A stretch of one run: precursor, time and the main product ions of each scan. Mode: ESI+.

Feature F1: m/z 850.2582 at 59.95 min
data = [(579.3842, 4.8), (433.1566, 4.1), (359.0309, 10.3), (355.0719, 25.8), (341.0193, 4.2), (331.1303, 5.3), (299.0635, 8.3), (285.0119, 7.6), (185.0782, 5.6), (184.0744, 100.0)]

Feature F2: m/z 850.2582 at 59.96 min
data = [(815.2134, 100.0), (814.4060, 27.2), (799.2041, 4.7), (643.3547, 4.2), (593.3076, 4.6), (580.4664, 4.4), (579.5009, 8.5), (577.1268, 20.8), (519.1698, 8.8), (503.1337, 27.6), (445.1056, 32.3), (429.0866, 24.1), (371.0785, 31.0), (355.0748, 87.0), (341.0072, 10.0), (297.1320, 6.2), (281.0527, 20.1), (267.0124, 6.1), (184.0385, 4.4)]

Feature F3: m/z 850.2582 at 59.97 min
data = [(815.1323, 100.0), (579.4919, 6.1), (577.0367, 16.9), (519.1426, 8.1), (503.1095, 18.9), (445.1105, 23.4), (429.1738, 15.6), (371.1123, 22.9), (355.0672, 63.9), (341.0113, 7.6), (297.1202, 4.5), (281.0230, 13.4)]

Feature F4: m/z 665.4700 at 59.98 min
data = [(609.4020, 24.7), (553.3391, 81.4), (552.3361, 34.0), (497.2763, 100.0), (496.2734, 75.9), (495.2697, 14.1), (441.2130, 10.0), (440.2097, 13.8), (439.2065, 4.5), (185.0784, 6.5), (184.0746, 40.4)]

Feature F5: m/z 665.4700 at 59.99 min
data = [(609.4403, 100.0), (608.5961, 27.7), (553.3734, 14.2), (552.3785, 6.5)]

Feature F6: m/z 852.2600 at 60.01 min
data = [(817.1680, 100.0), (816.5520, 20.3), (815.1996, 4.2), (793.6176, 11.4), (597.6384, 6.1), (579.2445, 7.9), (578.1852, 6.2), (577.3457, 4.1), (521.1210, 4.8), (505.2000, 12.8), (504.1919, 6.3), (503.1132, 7.2), (447.1598, 13.1), (446.2278, 5.3), (445.0934, 12.0), (431.1074, 10.4), (429.1849, 4.1), (373.1119, 9.7), (372.1734, 7.0), (371.1045, 12.3), (357.0950, 28.0), (356.0783, 26.7), (355.0696, 44.6), (343.1279, 5.5), (283.1007, 8.3), (281.0185, 10.5), (184.0990, 4.9)]

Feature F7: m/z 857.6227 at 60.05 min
data = [(311.2974, 4.8), (195.0376, 26.8), (185.0784, 10.2), (184.0747, 100.0), (125.0008, 7.6), (116.9689, 17.2)]

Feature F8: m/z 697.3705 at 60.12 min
data = [(680.3684, 77.6), (679.7435, 26.7), (678.5406, 5.2), (657.3919, 13.0), (641.4013, 4.8), (639.4051, 12.6), (339.9802, 29.6), (323.2978, 100.0), (305.3405, 16.7)]

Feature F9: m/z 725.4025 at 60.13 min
data = [(708.3894, 55.3), (707.4463, 32.5), (666.6849, 6.0), (365.2659, 43.9), (364.2313, 58.0), (362.2916, 18.1), (361.3034, 15.8), (351.3070, 100.0), (339.9734, 29.2), (333.3113, 37.1)]

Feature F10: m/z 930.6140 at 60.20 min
data = [(914.9968, 34.7), (914.1345, 61.3), (912.5867, 47.4), (898.5796, 28.2), (842.5842, 100.0), (841.4749, 40.3), (840.6376, 16.9), (784.7310, 16.4), (783.7257, 15.2), (748.6310, 23.5), (738.6953, 25.0), (724.4561, 22.4), (695.6348, 23.5), (690.6449, 14.2), (686.6998, 22.2), (675.6506, 19.5), (674.6167, 20.2), (670.5356, 17.9), (666.5337, 23.6), (661.4332, 24.3), (646.4880, 18.4), (627.5892, 38.9), (618.4032, 32.2), (599.7828, 36.9), (591.4680, 26.6), (590.3467, 31.1), (582.7801, 26.8), (548.2233, 18.8), (545.4840, 49.9), (484.7957, 20.0), (483.4788, 29.4), (471.4577, 14.8), (469.4469, 59.3), (309.3102, 29.7), (253.2088, 21.6), (209.0936, 15.1)]

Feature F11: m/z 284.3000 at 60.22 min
data = [(268.0455, 6.0), (267.2358, 100.0), (266.2391, 38.7), (256.3097, 8.0), (249.2318, 48.9), (247.2896, 10.4), (214.2006, 5.5), (158.1172, 11.1), (149.1881, 4.5)]

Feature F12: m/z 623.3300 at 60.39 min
data = [(567.3064, 6.1), (417.1856, 100.0), (361.1035, 15.4)]

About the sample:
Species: Mus musculus
Mass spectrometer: LTQ Orbitrap Velos
Preparation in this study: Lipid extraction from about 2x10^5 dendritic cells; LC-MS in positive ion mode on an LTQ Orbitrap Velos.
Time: 12 h
Treatment: mock inoculum
Method: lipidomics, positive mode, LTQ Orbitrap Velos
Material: dendritic cells
Title: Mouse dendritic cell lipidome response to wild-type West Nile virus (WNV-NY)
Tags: omics, proteomics, West Nile virus
MassIVE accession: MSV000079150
